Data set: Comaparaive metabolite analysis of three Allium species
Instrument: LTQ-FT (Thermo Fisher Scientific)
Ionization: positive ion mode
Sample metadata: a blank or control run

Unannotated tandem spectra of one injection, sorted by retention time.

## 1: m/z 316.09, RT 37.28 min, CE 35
S (above 50% of base peak): 261.02; 298.08
M (10-50%): 288.17; 273.22; 255.27; 278.86; 250.09; 299.01; 300.47; 297.07; 308.88; 280.13; 256.20; 287.16
W (below 10%): 121.13; 274.99; 173.13; 245.95; 274.16; 306.96; 134.22; 269.99; 187.22; 301.11; 120.41; 312.27; 211.00; 288.84; 252.24; 294.27; 243.20; 146.99; 284.31; 123.24; 271.99; 237.09

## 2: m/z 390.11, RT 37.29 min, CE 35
S (above 50% of base peak): 308.04
M (10-50%): 372.32; 344.06; 371.31; 321.88; 332.62; 334.38; 366.85; 354.34; 242.39; 361.86; 331.19; 164.12; 336.02
W (below 10%): 165.15; 291.14; 375.74; 329.35; 326.46; 374.86; 276.20; 345.99; 248.38; 178.00; 325.85; 207.95; 292.55; 347.11; 345.19; 378.22; 280.26; 377.06; 301.11; 373.57; 296.72; 348.06

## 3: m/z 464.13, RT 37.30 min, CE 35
S (above 50% of base peak): 422.86; 445.67; 195.10
M (10-50%): 418.11; 209.12; 208.23; 193.07; 446.36; 194.02; 210.38; 454.97
W (below 10%): 211.16; 369.24; 371.21; 450.32; 421.27; 420.26; 358.31; 439.85; 408.76; 425.68; 167.24; 282.15; 372.07; 207.12; 407.94; 434.84; 438.77; 317.76; 406.48; 412.55; 196.10; 449.07; 440.53; 201.37; 462.11

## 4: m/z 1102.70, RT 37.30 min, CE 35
S (above 50% of base peak): 666.28; 665.25; 1084.66
M (10-50%): 648.41; 647.38; 1044.51; 485.38; 486.43; 608.55; 893.29; 607.34
W (below 10%): 892.35; 339.23; 1043.86; 632.17; 989.46; 835.44; 487.41; 391.20; 504.20; 971.55; 874.29; 537.37; 891.51; 1083.74; 357.35; 633.27; 970.60; 505.48; 1074.33; 514.18; 598.53; 340.19; 875.61; 515.23; 422.30

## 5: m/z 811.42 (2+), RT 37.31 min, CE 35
S (above 50% of base peak): 736.55
M (10-50%): 679.81; 680.59; 1164.53; 737.42; 722.65; 788.62
W (below 10%): 787.86; 1165.54; 666.55; 793.23; 1065.47; 801.79; 1066.45; 665.78; 1222.59; 1221.52; 794.03; 727.67; 1166.53; 994.39; 738.03; 723.60; 671.42; 456.25; 308.31; 538.53; 995.45; 1223.63; 728.37; 795.04; 439.28; 1136.69; 691.17; 681.52; 713.84

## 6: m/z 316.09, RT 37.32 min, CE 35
S (above 50% of base peak): 260.93
M (10-50%): 273.10; 308.32; 297.63; 288.01; 274.30; 307.22; 295.93; 250.21; 189.34; 286.01; 252.31; 293.23; 270.10; 289.20; 246.25
W (below 10%): 301.86; 251.33; 229.38; 275.10; 253.53; 260.27; 216.27; 236.78; 201.34; 271.95; 261.53; 176.71; 222.05; 279.24; 231.16; 159.05; 97.26; 119.18; 148.21; 313.95

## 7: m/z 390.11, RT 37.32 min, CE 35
S (above 50% of base peak): 308.01; 372.09
M (10-50%): 374.81; 349.03; 346.98; 345.90; 343.37; 362.62; 368.00; 334.94; 322.09; 330.43; 354.51; 335.94; 369.75; 298.20; 164.22
W (below 10%): 305.55; 372.92; 344.16; 147.98; 353.51; 313.17; 365.48; 297.39; 382.34; 137.19; 262.83; 281.27; 347.91; 206.93; 254.92; 187.13; 376.16; 338.66; 352.02

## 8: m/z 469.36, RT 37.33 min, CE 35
S (above 50% of base peak): 424.90; 452.91; 453.96
M (10-50%): 426.05; 451.29; 355.04; 428.15
W (below 10%): 447.62; 450.65; 375.17; 433.05; 423.23; 363.30; 445.76; 371.13; 441.39; 374.38; 460.17; 454.89; 318.94; 216.02; 467.04; 353.93; 368.51; 395.28; 325.23; 338.93; 203.04; 407.08; 433.77; 346.94; 382.31; 413.03; 383.21; 437.92; 352.51

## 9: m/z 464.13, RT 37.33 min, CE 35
S (above 50% of base peak): 446.32; 422.88; 445.50; 209.20; 195.07; 463.81
M (10-50%): 421.32; 193.10; 440.48; 420.51; 418.00; 430.74; 449.99; 211.11; 454.73; 194.06; 191.18; 443.59; 387.76; 405.11; 210.13; 422.13; 196.09; 266.46; 379.11; 315.29; 431.98; 223.15; 321.17; 213.21
W (below 10%): 178.12; 418.83; 235.29; 441.58; 347.97; 392.03

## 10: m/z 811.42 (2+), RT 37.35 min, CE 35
S (above 50% of base peak): 736.55
M (10-50%): 680.10; 788.13; 1164.52; 737.47; 722.69; 681.01
W (below 10%): 1165.58; 1065.49; 666.49; 665.83; 794.21; 1221.58; 727.68; 801.71; 793.09; 1222.61; 789.23; 994.55; 1066.53; 1166.61; 308.20; 723.59; 1223.64; 1067.46; 995.58; 439.26; 538.29; 456.27; 555.40; 626.31; 728.55; 780.36; 683.32; 795.27; 1167.79

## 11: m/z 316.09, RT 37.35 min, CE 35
S (above 50% of base peak): 261.00; 297.25; 273.01; 298.16
M (10-50%): 280.89; 288.02; 270.21; 279.10; 177.32; 293.95; 232.16; 232.78; 255.24; 229.31; 300.35; 233.38
W (below 10%): 121.23; 133.04; 191.17; 240.05; 286.36; 250.01; 146.34; 230.40; 306.29; 307.93; 294.64; 209.85; 274.92; 157.02; 259.04; 133.76; 301.23; 258.30; 208.15; 302.02

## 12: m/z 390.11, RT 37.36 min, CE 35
S (above 50% of base peak): 308.00
M (10-50%): 372.30; 297.85; 371.51; 322.07; 375.14; 348.62; 358.28
W (below 10%): 376.20; 362.32; 344.21; 349.42; 301.09; 367.94; 316.97; 333.04; 304.78; 342.88; 354.51; 205.99; 341.12; 324.77; 290.11; 288.80; 328.63; 211.19; 165.10; 218.35; 177.99; 345.19; 281.41; 141.11; 277.16; 379.28; 162.08; 302.00

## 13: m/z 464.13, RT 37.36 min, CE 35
S (above 50% of base peak): 422.79; 195.15
M (10-50%): 445.48; 209.08; 446.29; 208.10; 193.04; 427.77; 194.01; 207.04; 211.09; 440.57; 418.26; 404.63
W (below 10%): 372.03; 448.97; 406.07; 447.18; 420.22; 409.03; 432.00; 407.06; 371.16; 416.42; 436.16; 339.33; 399.66; 390.05; 212.05; 386.18; 449.91; 421.03; 279.13; 210.15; 356.11; 252.01

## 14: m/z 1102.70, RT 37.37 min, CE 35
S (above 50% of base peak): 666.25; 665.27
M (10-50%): 1084.71; 1044.56; 648.32; 486.25; 485.35; 647.26; 892.43; 608.34; 607.21
W (below 10%): 339.39; 971.41; 746.32; 893.48; 1083.74; 1043.80; 599.52; 874.59; 989.51; 505.25; 504.26; 535.99; 891.60; 923.55; 617.36; 875.42; 357.45; 391.37; 487.34; 745.24; 515.48; 514.27; 598.41; 632.38; 970.50

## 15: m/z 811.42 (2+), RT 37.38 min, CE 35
S (above 50% of base peak): 736.35; 737.06; 680.10
M (10-50%): 788.13; 1164.60; 722.65; 666.09; 1165.56; 1065.49; 681.04; 793.63; 1221.59; 801.81
W (below 10%): 737.91; 789.15; 1066.51; 727.73; 994.50; 1222.68; 1166.60; 792.81; 308.19; 671.52; 723.63; 995.60; 439.13; 728.49; 456.31; 538.35; 667.06; 1358.72; 555.40; 1067.52; 609.36; 780.18; 794.53

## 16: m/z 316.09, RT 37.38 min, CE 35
S (above 50% of base peak): 260.97
M (10-50%): 273.08; 300.19; 297.95; 255.20; 287.51; 306.84; 288.14; 295.93; 310.45; 274.99; 177.27; 279.15; 312.89; 301.43; 245.88; 299.34; 230.56; 207.28; 159.21; 242.13; 264.93; 250.21
W (below 10%): 176.09; 277.51; 178.03; 228.05; 151.92; 231.33; 258.09; 316.27; 208.49; 206.05; 286.42; 133.23; 267.14

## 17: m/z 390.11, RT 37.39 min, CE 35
S (above 50% of base peak): 308.04; 372.44
M (10-50%): 371.51; 349.01; 344.27; 322.04; 335.02; 347.11; 298.02; 382.62; 343.20; 361.58; 331.81; 357.66; 297.29; 381.89; 358.48
W (below 10%): 375.08; 164.07; 288.58; 193.30; 165.00; 270.23; 373.78; 353.38; 208.12; 137.14; 248.27; 292.44; 377.81; 341.31; 324.73; 293.15; 360.06; 346.14; 149.00

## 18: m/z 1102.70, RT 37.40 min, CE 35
S (above 50% of base peak): 666.36; 665.27
M (10-50%): 1084.57; 1044.43; 486.24; 485.30; 648.40; 647.36; 608.27; 892.55
W (below 10%): 1083.80; 339.17; 487.24; 607.26; 893.41; 835.61; 971.39; 989.63; 598.52; 746.40; 504.41; 834.86; 632.22; 391.18; 619.35; 505.29; 1074.45; 891.42; 1043.28; 620.44; 875.21; 392.21; 514.31; 633.22; 712.78; 1056.44

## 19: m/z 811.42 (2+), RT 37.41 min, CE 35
S (above 50% of base peak): 736.59
M (10-50%): 680.48; 679.81; 737.48; 722.64; 666.01; 1164.52; 788.61; 1165.59; 787.86; 1065.48
W (below 10%): 801.77; 1221.60; 793.26; 1222.61; 727.78; 1166.61; 794.06; 994.47; 1066.52; 995.60; 308.21; 723.61; 666.96; 681.49; 728.83; 538.20; 421.22; 1223.78; 439.16; 789.54; 671.63; 802.56; 456.26; 780.20; 555.26

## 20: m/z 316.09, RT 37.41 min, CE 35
S (above 50% of base peak): 260.97; 273.14; 297.30; 308.05; 300.36
M (10-50%): 298.25; 301.40; 221.30; 303.47; 288.30; 287.01; 133.31; 316.03; 160.15; 173.15; 306.81; 280.39; 176.64; 255.06; 146.99; 293.72; 232.33; 276.33; 274.28; 233.26; 283.35; 162.21; 161.09; 156.23; 270.03; 188.35; 286.13; 185.09; 197.20; 203.08; 114.26

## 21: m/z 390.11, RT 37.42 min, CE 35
S (above 50% of base peak): 308.04; 372.18
M (10-50%): 371.23; 344.09; 374.60; 346.02; 382.29; 375.83; 369.24; 390.14; 349.03; 320.32
W (below 10%): 322.00; 331.29; 381.01; 165.32; 363.86; 314.67; 299.26; 191.50; 213.21; 171.29; 319.31; 264.20; 388.03; 220.97; 354.34; 361.95; 368.21; 119.24; 226.69; 334.16; 166.79; 305.37; 166.12; 347.09

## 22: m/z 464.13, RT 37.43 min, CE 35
S (above 50% of base peak): 422.84; 446.33; 195.02; 445.65
M (10-50%): 209.10; 440.28; 372.06; 448.10; 208.18; 418.04; 298.08; 455.00; 420.90; 448.94; 421.67; 284.14; 436.19; 302.25; 400.27; 457.46; 207.04; 456.80; 193.02; 211.05; 356.05; 404.23; 193.94; 336.98
W (below 10%): 282.14; 227.14; 425.79; 281.06; 149.05; 371.43; 427.19; 405.50

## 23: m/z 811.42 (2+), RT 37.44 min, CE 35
S (above 50% of base peak): 737.01; 736.29; 680.55
M (10-50%): 679.77; 788.13; 1164.58; 665.91; 1165.54; 1065.49; 722.43; 801.81; 1221.56; 723.18; 666.55; 793.30
W (below 10%): 728.11; 1066.48; 738.03; 1222.58; 1166.57; 681.51; 789.17; 794.16; 994.38; 995.54; 308.20; 538.36; 671.15; 780.35; 802.47; 439.18; 421.29; 1223.52; 456.25; 1067.53; 729.03

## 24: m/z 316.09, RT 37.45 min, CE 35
S (above 50% of base peak): 261.05; 273.00; 287.93; 298.11
M (10-50%): 266.17; 297.18; 284.60; 296.24; 270.11; 273.83; 249.18; 257.22; 258.34; 283.06; 255.20; 295.02; 175.17; 194.35; 206.75; 232.28; 275.90; 292.17; 223.41; 299.77; 131.30; 259.20; 285.84; 133.17; 114.02; 165.15; 250.26; 279.07; 192.22; 144.22; 301.09
W (below 10%): 302.45

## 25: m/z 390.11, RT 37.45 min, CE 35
S (above 50% of base peak): 308.02
M (10-50%): 372.32; 322.06; 371.29; 344.16; 333.70; 362.94; 381.90; 343.27; 297.45; 165.10
W (below 10%): 345.90; 376.01; 374.90; 360.41; 374.15; 335.02; 279.07; 348.53; 367.63; 167.02; 382.72; 320.25; 341.22; 291.15; 369.10; 359.69; 349.50; 353.29; 354.40; 261.41; 131.19; 236.55; 323.01; 373.55; 223.12

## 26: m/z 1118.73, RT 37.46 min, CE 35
S (above 50% of base peak): 914.36; 769.39; 1105.10; 957.99
M (10-50%): 1101.30; 1103.78; 1091.18; 866.11; 1012.61; 972.96; 673.44

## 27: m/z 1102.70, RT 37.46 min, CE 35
S (above 50% of base peak): 666.38; 665.32
M (10-50%): 1084.60; 648.40; 485.27; 647.36; 1044.59; 486.34; 892.40; 608.40
W (below 10%): 1043.81; 893.34; 607.42; 1083.66; 891.48; 339.26; 1074.58; 487.31; 504.30; 746.44; 633.33; 989.62; 515.32; 971.48; 619.80; 599.39; 988.56; 537.26; 536.32; 745.50; 392.27; 632.46; 875.53; 456.06; 970.69; 391.31

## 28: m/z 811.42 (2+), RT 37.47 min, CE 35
S (above 50% of base peak): 736.59
M (10-50%): 680.05; 788.10; 1164.55; 737.58; 722.63
W (below 10%): 1165.54; 801.75; 680.98; 665.87; 1221.54; 1065.49; 793.20; 789.01; 1066.51; 728.07; 666.64; 794.16; 994.35; 1222.52; 723.54; 1166.60; 308.16; 727.30; 456.16; 439.15; 1223.63; 995.36; 609.39; 1358.69; 538.49; 555.33; 1136.68; 671.10; 611.39; 626.44

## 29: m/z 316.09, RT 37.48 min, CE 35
S (above 50% of base peak): 261.13; 273.11
M (10-50%): 306.72; 298.28; 294.27; 288.30; 278.95; 274.28; 297.21; 286.98; 218.18; 270.09; 286.03; 264.59; 242.25; 172.39; 301.22; 175.01; 307.46; 255.15; 161.33; 294.91; 187.11; 165.43; 190.30; 229.45
W (below 10%): 238.74; 205.15; 304.72; 130.13; 219.22; 216.25; 133.09; 263.05; 292.90; 283.98

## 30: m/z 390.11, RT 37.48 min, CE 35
S (above 50% of base peak): 308.01
M (10-50%): 372.41; 371.45; 321.77; 374.93; 348.77; 343.82; 354.59; 375.98; 366.71; 164.59; 334.67; 298.10; 358.26
W (below 10%): 332.52; 333.30; 373.80; 270.61; 250.02; 329.08; 362.09; 149.96; 322.41; 165.32; 326.73; 344.51; 361.27; 335.69; 364.94; 276.20; 137.06; 306.30; 192.16; 360.45; 263.38; 294.02

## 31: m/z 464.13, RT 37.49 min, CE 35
S (above 50% of base peak): 422.99; 446.39; 445.72; 195.07; 209.08
M (10-50%): 447.41; 193.10; 372.00; 403.29; 208.08; 418.32; 150.16; 432.45; 298.63; 226.90; 282.09
W (below 10%): 307.21; 194.32; 388.03; 427.06; 207.15; 419.28; 442.59; 454.87; 375.34; 408.15; 463.98; 379.45; 236.06; 280.17; 440.26; 306.58; 404.25; 297.82; 296.91; 212.96

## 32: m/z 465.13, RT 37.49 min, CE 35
S (above 50% of base peak): 423.91; 447.36; 446.59
M (10-50%): 456.50; 195.35; 421.88; 196.22; 449.05; 210.09; 318.98; 433.35; 223.13; 373.01; 419.28; 449.92; 282.94; 415.18; 209.11; 400.69; 421.15; 435.96; 367.64; 437.88
W (below 10%): 437.08; 291.70; 239.06; 385.10; 403.17; 397.23; 429.42; 337.22; 459.44; 401.42; 426.39; 298.85; 420.05

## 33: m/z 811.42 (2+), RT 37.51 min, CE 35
S (above 50% of base peak): 736.61
M (10-50%): 680.04; 737.48; 1164.52; 788.58; 681.03
W (below 10%): 1165.48; 723.18; 666.81; 801.69; 787.91; 722.36; 665.84; 1221.62; 1065.31; 793.19; 1066.46; 1222.60; 727.68; 793.97; 995.50; 994.43; 1166.46; 794.63; 439.14; 789.44; 728.60; 456.29; 421.05; 780.59; 802.52; 682.24; 671.74; 308.21; 555.34; 626.41

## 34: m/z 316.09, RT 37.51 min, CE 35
S (above 50% of base peak): 261.01
M (10-50%): 272.59; 298.30; 297.24; 287.38; 185.08; 308.22; 273.28; 270.16; 289.00; 279.10; 288.21; 289.62; 294.54; 300.13
W (below 10%): 292.39; 283.51; 114.11; 211.15; 218.74; 301.03; 135.17; 316.41; 215.14; 295.66; 159.06; 229.36; 307.10; 110.30; 280.07; 133.08; 231.16; 228.08; 302.02; 106.12; 134.29

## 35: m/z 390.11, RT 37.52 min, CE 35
S (above 50% of base peak): 307.96; 372.19
M (10-50%): 322.04; 374.96; 344.27; 371.46; 380.62; 349.15; 341.10; 335.03; 296.80; 164.16; 297.88; 260.04; 347.09
W (below 10%): 343.38; 165.15; 304.59; 362.63; 289.60; 282.66; 317.95; 381.73; 376.06; 193.16; 156.14; 149.05; 358.13; 179.19; 291.26; 255.19; 336.06; 302.27; 333.95; 360.41; 300.11

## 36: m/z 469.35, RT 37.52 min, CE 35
S (above 50% of base peak): 424.85; 452.86; 453.98
M (10-50%): 428.03; 451.13; 426.05
W (below 10%): 454.92; 423.17; 355.21; 442.18; 460.78; 436.82; 459.68; 216.02; 445.75; 384.92; 438.89; 469.12; 354.15; 368.32; 465.14; 311.68; 327.02; 353.24; 446.48; 337.13; 398.55; 231.01; 356.90; 433.24; 229.85; 410.25; 379.76; 413.09; 431.71; 440.39

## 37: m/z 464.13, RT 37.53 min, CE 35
S (above 50% of base peak): 446.24; 195.04; 422.98; 209.10
M (10-50%): 445.22; 193.00; 207.29; 418.16; 193.97; 370.95; 210.24; 455.95; 448.96; 432.25; 400.45; 227.04; 447.89; 196.23; 208.17; 444.02; 296.39; 224.21
W (below 10%): 219.09; 440.46; 460.89; 192.13; 371.87; 430.19; 211.07; 407.00; 317.81; 447.25; 435.10; 363.36; 435.89; 451.06

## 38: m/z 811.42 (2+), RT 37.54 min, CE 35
S (above 50% of base peak): 736.62; 680.12
M (10-50%): 737.49; 788.11; 1164.53; 1165.55
W (below 10%): 723.01; 666.51; 665.84; 722.38; 802.09; 681.13; 1065.47; 1221.61; 789.14; 727.70; 793.24; 1222.60; 1066.55; 793.88; 994.45; 1166.67; 728.49; 538.30; 308.12; 1223.64; 723.94; 439.20; 801.37; 995.50; 456.13; 555.32; 1358.75; 1067.50; 671.25; 780.37

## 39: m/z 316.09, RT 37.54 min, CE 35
S (above 50% of base peak): 261.02
M (10-50%): 273.19; 301.31; 298.02; 274.17; 257.97; 105.88; 281.14; 279.16; 250.13; 133.14
W (below 10%): 270.98; 306.29; 150.96; 287.15; 256.29; 203.17; 295.71; 229.41; 283.39; 288.10; 284.26; 134.90; 292.65; 227.32; 286.16; 136.22; 302.31; 270.27; 134.18; 120.21; 298.64; 255.32; 178.16; 266.36; 121.17

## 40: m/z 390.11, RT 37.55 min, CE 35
S (above 50% of base peak): 308.10; 372.32
M (10-50%): 349.04; 344.22; 375.21; 346.86; 321.89; 367.80; 371.28
W (below 10%): 361.64; 384.36; 356.90; 298.05; 366.90; 204.14; 358.69; 149.99; 374.54; 364.28; 284.14; 363.07; 203.05; 297.13; 251.27; 135.20; 318.15; 265.25; 296.02; 312.36; 354.19; 151.95; 334.98; 313.34; 325.52; 337.04; 341.44
